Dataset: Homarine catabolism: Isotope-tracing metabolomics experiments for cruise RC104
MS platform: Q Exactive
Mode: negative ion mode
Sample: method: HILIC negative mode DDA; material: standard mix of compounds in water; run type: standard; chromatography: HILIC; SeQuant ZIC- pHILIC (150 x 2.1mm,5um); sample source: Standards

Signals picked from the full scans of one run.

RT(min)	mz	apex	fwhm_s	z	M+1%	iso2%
3.11	76.987	1.8e4	18	-	-	-
3.11	177.077	1.2e4	13	-	-	-
3.14	92.024	6.4e4	9	-	-	-
3.14	61.115	2.1e4	18	-	-	-
3.14	126.032	2.0e4	12	-	-	-
3.14	123.019	1.3e4	21	-	-	-
3.14	101.034	1.2e4	23	-	-	-
3.16	114.935	1.5e4	63	-	-	-
3.16	77.968	1.1e4	33	-	-	-
3.18	74.992	4.9e4	11	-	-	-
3.18	143.915	1.1e4	9	-	-	-
3.20	172.957	6.0e4	75	-	-	-
3.20	165.027	1.7e4	17	-	-	-
3.20	474.286	1.3e4	20	-	-	-
3.20	135.035	1.1e4	19	-	-	-
3.20	157.086	1.1e4	38	-	-	-
3.20	156.942	1.1e4	35	-	-	-
3.22	154.946	1.9e4	47	-	-	-
3.22	99.925	1.5e4	34	-	-	-
3.22	78.966	1.0e4	9	-	-	-
3.24	136.990	4.3e4	22	-	-	-
3.24	171.102	1.5e4	49	-	-	-
3.24	175.062	1.4e4	11	-	-	-
3.24	71.013	1.2e4	31	-	-	-
3.26	294.179	1.8e4	30	-	-	-
3.26	241.217	1.0e4	17	-	-	-
3.29	211.787	1.2e4	32	-	-	-
3.31	61.004	1.3e4	27	-	-	-
3.31	130.930	1.3e4	14	-	-	-
3.31	211.067	1.2e4	9	-	-	-
3.31	61.005	1.1e4	29	-	-	-
3.33	246.930	1.6e4	32	-	-	-
3.36	188.939	4.8e4	56	-	-	-
3.36	212.018	2.7e4	13	-	-	-
3.36	272.019	1.6e4	60	-	-	-
3.36	96.959	1.1e4	18	-	-	-
3.37	297.153	1.4e4	13	-	-	-
3.37	337.331	1.4e4	32	-	-	-
3.37	61.027	1.3e4	17	-	-	-
3.39	145.051	5.9e4	6	-	-	-
3.39	107.043	5.2e4	10	-	-	-
3.39	120.056	5.1e4	19	-	-	-
3.39	130.040	3.9e4	9	-	-	-
3.39	118.040	3.1e4	31	-	-	-
3.39	159.067	3.0e4	19	-	-	-
3.39	147.067	3.0e4	6	-	-	-
3.39	186.078	2.9e4	8	-	-	-
3.39	131.035	2.8e4	11	-	-	-
3.39	65.997	2.5e4	13	-	-	-
3.39	162.066	1.7e4	10	-	-	-
3.39	250.037	1.7e4	34	-	-	-
3.39	128.034	1.1e4	19	-	-	-
3.43	121.051	5.1e4	10	-	-	-
3.43	68.013	3.8e4	6	-	-	-
3.43	66.008	3.7e4	16	-	-	-
3.43	136.051	3.7e4	7	-	-	-
3.43	95.024	3.2e4	11	-	-	-
3.43	204.913	2.9e4	34	-	-	-
3.43	122.035	2.9e4	23	-	-	-
3.43	97.039	2.5e4	10	-	-	-
3.43	108.019	2.2e4	10	-	-	-
3.43	113.034	1.2e4	21	-	-	-
3.46	166.957	3.8e4	57	-	-	-
3.46	132.019	1.3e4	55	-	-	-
3.48	74.992	4.8e4	16	-	-	-
3.48	228.932	4.3e4	44	-	-	-
3.48	132.030	2.9e4	18	-	-	-
3.50	103.039	1.1e4	8	-	-	-
3.52	162.959	5.5e4	62	-	-	-
3.52	244.906	1.7e4	31	-	-	-
3.52	294.903	1.4e4	17	-	-	-
3.52	146.046	1.4e4	17	-	-	-
3.57	133.051	3.7e4	9	-	-	-
3.57	212.238	3.2e4	9	-	-	-
3.57	181.050	1.8e4	18	-	-	-
3.57	77.968	9.9e3	9	-	-	-
3.59	74.992	5.9e4	13	-	-	-
3.59	180.957	2.3e4	55	-	-	-
3.59	152.034	1.4e4	19	-	-	-
3.61	294.179	1.3e4	12	-	-	-
3.61	184.039	1.2e4	20	-	-	-
3.61	113.034	1.1e4	5	-	-	-
3.63	122.966	6.1e4	77	-	-	-
3.63	145.051	6.0e4	8	-	-	-
3.63	134.035	4.9e4	10	-	-	-
3.63	136.051	4.2e4	10	-	-	-
3.63	124.050	3.9e4	9	-	-	-
3.63	148.051	3.6e4	12	-	-	-
3.63	114.018	3.1e4	16	-	-	-
3.63	131.035	2.7e4	12	-	-	-
3.63	96.055	1.9e4	29	-	-	-
3.63	235.953	1.9e4	29	-	-	-
3.63	117.018	1.1e4	9	-	-	-
3.63	76.990	9.8e3	8	-	-	-
3.66	61.013	3.1e4	33	-	-	-
3.66	61.036	2.4e4	8	-	-	-
3.66	215.082	2.0e4	48	-	-	-
3.66	474.286	1.4e4	14	-	-	-
3.66	277.145	1.3e4	13	-	-	-
3.66	312.011	1.2e4	14	-	-	-
3.70	201.088	3.0e4	25	-	-	-
3.70	192.025	1.3e4	22	-	-	-
3.72	61.036	3.4e4	23	-	-	-
3.72	171.066	1.9e4	10	-	-	-
3.72	117.054	1.8e4	13	-	-	-
3.72	194.939	1.6e4	50	-	-	-
3.72	132.030	1.6e4	14	-	-	-
3.74	211.279	4.2e4	6	-	-	-
3.74	153.508	1.5e4	19	-	-	-
3.74	157.051	1.4e4	17	-	-	-
3.74	162.066	1.2e4	14	-	-	-
3.76	175.000	3.7e4	14	-	-	-
3.76	212.017	3.3e4	77	-	-	-
3.76	152.531	1.6e4	16	-	-	-
3.76	297.153	1.2e4	17	-	-	-
3.78	80.010	6.7e4	146	-	-	-
3.78	153.053	1.0e4	8	-	-	-
3.81	132.056	6.6e4	5	-	-	-
3.81	237.997	3.3e4	14	-	-	-
3.81	124.000	2.1e4	22	-	-	-
3.81	448.768	1.6e4	19	-	-	-
3.81	123.008	1.4e4	14	-	-	-
3.83	63.999	3.6e4	109	-	-	-
3.83	87.007	1.6e4	26	-	-	-
3.83	61.027	1.3e4	9	-	-	-
3.85	151.003	1.9e4	20	-	-	-
3.85	448.760	1.5e4	14	-	-	-
3.87	153.006	4.4e4	18	-	-	-
3.87	82.953	4.2e4	21	-	-	-
3.87	121.028	3.9e4	75	-	-	-
3.87	212.131	2.9e4	54	-	-	-
3.87	125.899	2.1e4	15	-	-	-
3.87	61.008	1.7e4	45	-	-	-
3.87	153.053	1.5e4	14	-	-	-
3.87	77.968	1.1e4	11	-	-	-
3.87	110.975	1.0e4	14	-	-	-
3.89	95.013	1.8e4	21	-	-	-
3.91	153.030	4.4e4	16	-	-	-
3.91	198.954	1.4e4	39	-	-	-
3.93	182.012	1.6e4	21	-	-	-
3.95	61.036	5.4e4	17	-	-	-
3.95	107.024	1.8e4	8	-	-	-
3.95	114.934	1.1e4	15	-	-	-
3.97	61.036	2.9e4	30	-	-	-
3.97	111.011	1.1e4	10	-	-	-
3.99	61.026	2.7e4	55	-	-	-
3.99	117.054	1.6e4	31	-	-	-
4.01	258.066	4.5e4	15	-	-	-
4.01	152.038	3.8e4	28	-	-	-
4.01	100.945	3.8e4	128	-	-	-
4.01	402.196	2.8e4	15	-	-	-
4.01	151.011	1.8e4	11	-	-	-
4.01	277.145	1.4e4	17	-	-	-
4.01	101.034	1.1e4	16	-	-	-
4.04	193.973	4.3e4	26	-	-	-
4.04	254.953	2.2e4	25	-	-	-
4.04	219.000	2.0e4	7	-	-	-
4.04	132.867	1.2e4	21	-	-	-
4.06	148.988	5.5e4	23	-	-	-
4.06	138.019	3.8e4	101	-	-	-
4.06	445.110	3.2e4	11	-	-	-
4.06	372.968	1.7e4	14	-	-	-
4.06	108.702	1.2e4	11	-	-	-
4.06	157.086	1.2e4	13	-	-	-
4.06	211.786	1.1e4	10	-	-	-
4.08	61.009	1.6e4	8	-	-	-
4.08	109.290	1.3e4	14	-	-	-
4.10	214.960	2.9e4	19	-	-	-
4.10	280.975	2.5e4	15	-	-	-
4.10	112.016	2.0e4	25	-	-	-
4.10	192.978	1.7e4	21	-	-	-
4.10	222.157	9.7e3	8	-	-	-
4.12	108.988	5.3e4	16	-	-	-
4.12	81.952	3.0e4	13	-	-	-
4.12	320.084	1.9e4	20	-	-	-
4.12	109.017	1.5e4	6	-	-	-
4.14	282.962	6.5e4	15	-	-	-
4.14	108.935	2.0e4	10	-	-	-
4.14	108.974	1.7e4	17	-	-	-
4.14	346.947	1.3e4	10	-	-	-
4.14	87.007	1.2e4	9	-	-	-
4.15	170.996	1.5e4	10	-	-	-
4.15	298.040	1.2e4	20	-	-	-
4.17	65.997	1.5e4	8	-	-	-
4.17	96.055	1.3e4	10	-	-	-
4.17	107.049	1.1e4	21	-	-	-
4.20	65.013	3.5e4	23	-	-	-
4.20	61.003	2.0e4	14	-	-	-
4.20	121.040	1.8e4	11	-	-	-
4.20	171.102	1.6e4	53	-	-	-
4.20	138.066	1.5e4	10	-	-	-
4.22	121.051	1.8e4	21	-	-	-
4.22	150.066	1.6e4	13	-	-	-
4.24	236.124	1.8e4	94	-	-	-
4.24	61.026	1.4e4	10	-	-	-
4.26	294.179	1.3e4	31	-	-	-
4.28	212.236	3.7e4	7	-	-	-
4.28	235.953	1.8e4	17	-	-	-
4.28	116.958	1.7e4	31	-	-	-
4.28	131.047	1.6e4	18	-	-	-
